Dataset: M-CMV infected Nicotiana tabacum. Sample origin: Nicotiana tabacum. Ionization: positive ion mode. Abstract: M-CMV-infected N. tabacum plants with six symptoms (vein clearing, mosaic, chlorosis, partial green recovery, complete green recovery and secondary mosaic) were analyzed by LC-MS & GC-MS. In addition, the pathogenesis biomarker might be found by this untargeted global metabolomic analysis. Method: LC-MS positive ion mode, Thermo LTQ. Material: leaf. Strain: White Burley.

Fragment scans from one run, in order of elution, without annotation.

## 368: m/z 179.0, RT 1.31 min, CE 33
# M/Z,rel_int
120.0,3
130.0,7
131.9,100
133.0,5
148.0,20
161.1,5
162.0,5

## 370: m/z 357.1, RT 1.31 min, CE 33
# M/Z,rel_int
132.0,5
179.1,100

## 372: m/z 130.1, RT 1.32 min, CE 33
# M/Z,rel_int
83.8,100
102.0,3
129.9,67

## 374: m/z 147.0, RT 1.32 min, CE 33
# M/Z,rel_int
105.9,4
119.1,4
128.0,3
129.2,10
129.8,100
147.1,8

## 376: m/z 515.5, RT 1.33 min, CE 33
# M/Z,rel_int
258.2,5
284.3,10
285.3,2
295.3,10
297.3,7
298.3,4
310.2,3
341.3,39
342.3,8
432.3,49
433.5,10
446.3,5
458.3,100
459.3,25
469.4,6
472.4,30
473.5,8
484.4,5
497.3,16
498.3,5

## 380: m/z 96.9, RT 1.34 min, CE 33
# M/Z,rel_int
55.1,1
68.9,1
96.8,100

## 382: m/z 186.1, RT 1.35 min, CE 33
# M/Z,rel_int
140.1,20
168.2,7
169.0,100

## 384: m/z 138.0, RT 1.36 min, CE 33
# M/Z,rel_int
121.0,100

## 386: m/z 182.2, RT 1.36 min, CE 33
# M/Z,rel_int
134.0,2
136.0,20
165.0,100
166.0,3

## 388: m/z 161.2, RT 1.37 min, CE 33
# M/Z,rel_int
79.8,3
106.1,4
107.0,21
118.0,3
132.0,100
144.0,92
145.0,2
146.1,3
161.1,18

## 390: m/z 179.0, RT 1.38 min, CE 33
# M/Z,rel_int
120.0,4
130.0,7
132.0,100
133.0,6
147.9,28
161.0,6
162.1,5

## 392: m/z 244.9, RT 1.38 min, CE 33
# M/Z,rel_int
112.9,100

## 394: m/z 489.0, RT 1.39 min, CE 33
# M/Z,rel_int
245.0,100

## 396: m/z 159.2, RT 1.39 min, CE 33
# M/Z,rel_int
101.9,1
118.0,5
130.1,1
132.1,2
139.9,1
140.9,3
142.0,1
144.0,1
159.0,100

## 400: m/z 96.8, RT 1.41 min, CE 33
# M/Z,rel_int
69.0,1
96.9,100

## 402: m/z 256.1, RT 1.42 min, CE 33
# M/Z,rel_int
238.9,100
247.6,3

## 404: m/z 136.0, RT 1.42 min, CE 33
# M/Z,rel_int
89.0,4
118.9,100
136.0,14

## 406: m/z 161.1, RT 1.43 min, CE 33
# M/Z,rel_int
106.0,6
107.0,24
117.9,2
130.1,4
132.0,7
143.9,100
146.0,3
161.0,9

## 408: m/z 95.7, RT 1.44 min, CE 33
# M/Z,rel_int
94.9,100
95.8,75

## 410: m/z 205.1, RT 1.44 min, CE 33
# M/Z,rel_int
170.0,4
186.1,5
187.3,22
188.0,100

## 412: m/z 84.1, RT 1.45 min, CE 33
# M/Z,rel_int
55.9,1
83.8,100

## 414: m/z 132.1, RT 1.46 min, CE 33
# M/Z,rel_int
85.9,100
132.0,22

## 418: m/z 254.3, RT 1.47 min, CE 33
# M/Z,rel_int
89.0,68
135.9,4
149.0,7
176.9,12
181.0,5
193.3,5
194.3,4
195.1,5
197.1,7
200.9,4
207.1,5
208.0,4
209.0,10
210.1,64
210.9,17
219.0,100
221.0,6
222.0,9
235.2,23
236.2,18
237.0,31
245.8,25

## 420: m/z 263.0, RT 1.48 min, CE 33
# M/Z,rel_int
85.9,5
132.0,100
172.9,4
187.0,5
215.9,2
230.9,11
249.1,3

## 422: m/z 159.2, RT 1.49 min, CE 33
# M/Z,rel_int
102.0,1
116.9,1
117.9,4
126.9,1
128.0,1
130.1,1
131.1,1
132.0,2
140.0,2
140.9,4
142.0,1
144.0,1
159.1,100

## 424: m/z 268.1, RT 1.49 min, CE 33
# M/Z,rel_int
135.9,100

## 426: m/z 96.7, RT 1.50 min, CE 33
# M/Z,rel_int
95.9,57
96.9,100

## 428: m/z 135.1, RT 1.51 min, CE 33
# M/Z,rel_int
89.0,100
135.1,5

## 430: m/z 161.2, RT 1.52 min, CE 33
# M/Z,rel_int
106.0,7
107.0,23
117.9,2
130.0,4
132.0,9
133.0,2
144.0,100
146.0,3
161.0,6

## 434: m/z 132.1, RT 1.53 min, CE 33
# M/Z,rel_int
86.0,100
132.0,3

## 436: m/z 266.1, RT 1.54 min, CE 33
# M/Z,rel_int
113.9,6
131.9,16
135.0,22
176.1,28
190.0,42
192.1,5
200.8,9
205.0,5
207.0,7
208.9,7
219.2,10
220.2,10
221.2,9
233.9,65
242.2,6
247.1,100
248.2,27
249.3,13
250.1,6
251.1,15
251.9,16
257.9,5

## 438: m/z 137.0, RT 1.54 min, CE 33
# M/Z,rel_int
88.9,32
89.9,100
90.9,2

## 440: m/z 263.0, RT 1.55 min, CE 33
# M/Z,rel_int
84.0,11
86.0,7
115.0,75
131.9,79
132.9,12
172.9,40
179.1,11
187.1,33
202.0,7
205.1,32
213.0,5
217.1,9
219.2,40
220.3,7
227.3,7
230.4,6
231.1,100
232.3,9
244.1,11
245.1,44
246.1,6
249.0,11

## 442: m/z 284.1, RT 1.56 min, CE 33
# M/Z,rel_int
152.0,100

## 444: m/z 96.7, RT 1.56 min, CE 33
# M/Z,rel_int
96.0,48
96.8,100

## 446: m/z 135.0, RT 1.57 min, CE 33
# M/Z,rel_int
88.9,100
135.1,6

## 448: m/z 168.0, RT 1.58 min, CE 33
# M/Z,rel_int
151.0,100

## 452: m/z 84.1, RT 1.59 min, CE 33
# M/Z,rel_int
83.9,100

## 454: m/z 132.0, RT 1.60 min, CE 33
# M/Z,rel_int
85.9,100
112.9,5
113.9,5
130.0,2
132.0,80

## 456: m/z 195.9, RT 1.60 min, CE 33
# M/Z,rel_int
163.3,18
164.0,100
177.0,5
178.0,6
179.0,2
181.4,3
182.0,3

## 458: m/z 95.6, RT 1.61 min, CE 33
# M/Z,rel_int
95.0,72
95.9,100

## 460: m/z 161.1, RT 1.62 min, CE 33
# M/Z,rel_int
105.9,8
107.0,26
117.9,3
129.9,6
131.9,9
132.9,3
142.0,2
143.2,6
144.1,100
146.0,4
161.0,13

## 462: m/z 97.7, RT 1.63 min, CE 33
# M/Z,rel_int
54.9,2
67.0,1
68.9,2
69.9,1
78.9,1
81.1,1
97.8,100

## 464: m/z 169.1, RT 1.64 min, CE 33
# M/Z,rel_int
122.9,28
141.0,6
151.2,8
152.0,100

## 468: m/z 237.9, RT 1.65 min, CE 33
# M/Z,rel_int
71.9,25
84.0,3
129.1,3
130.0,4
147.1,15
163.0,2
185.1,48
186.2,5
204.9,2
213.0,100
214.1,13
219.1,9
220.1,9
221.1,8
226.3,6
228.9,4

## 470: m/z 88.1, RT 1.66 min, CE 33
# M/Z,rel_int
70.9,1
88.0,100

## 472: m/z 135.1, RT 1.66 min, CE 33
# M/Z,rel_int
89.0,100
135.1,11

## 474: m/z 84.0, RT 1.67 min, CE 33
# M/Z,rel_int
82.9,2
83.8,100

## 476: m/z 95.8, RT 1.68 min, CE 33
# M/Z,rel_int
66.9,1
95.8,100

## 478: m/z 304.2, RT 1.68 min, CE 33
# M/Z,rel_int
111.0,2
199.1,20
286.2,27
287.0,100

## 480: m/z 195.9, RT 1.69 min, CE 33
# M/Z,rel_int
162.9,9
163.8,100
177.2,6
178.2,5
181.6,5

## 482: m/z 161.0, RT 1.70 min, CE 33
# M/Z,rel_int
87.9,29
106.1,8
107.0,23
117.9,3
129.0,2
130.0,5
132.0,9
133.1,4
142.1,3
143.9,100
146.0,3
160.9,9

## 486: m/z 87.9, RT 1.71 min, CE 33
# M/Z,rel_int
71.0,1
87.9,100

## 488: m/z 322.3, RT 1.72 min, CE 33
# M/Z,rel_int
112.0,2
129.1,3
146.2,7
155.1,14
157.1,2
172.1,3
177.0,12
234.1,22
235.1,4
248.1,29
249.3,4
251.2,3
265.2,13
304.5,13
305.2,100
306.3,17

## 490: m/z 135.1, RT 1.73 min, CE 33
# M/Z,rel_int
89.0,100
106.9,3
134.9,20

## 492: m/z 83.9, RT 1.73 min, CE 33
# M/Z,rel_int
83.9,100

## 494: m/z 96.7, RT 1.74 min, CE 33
# M/Z,rel_int
95.8,53
97.0,100

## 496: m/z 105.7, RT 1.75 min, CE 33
# M/Z,rel_int
57.9,1
59.0,2
60.0,2
62.0,1
72.8,12
73.9,1
76.9,2
78.0,1
86.9,5
87.9,13
89.0,9
91.1,1
92.0,1
105.8,100

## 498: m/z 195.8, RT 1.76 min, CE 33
# M/Z,rel_int
153.1,4
163.0,15
164.0,100
177.1,5
178.1,7
179.0,2
181.6,6

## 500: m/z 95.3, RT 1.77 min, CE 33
# M/Z,rel_int
94.0,100
94.9,96
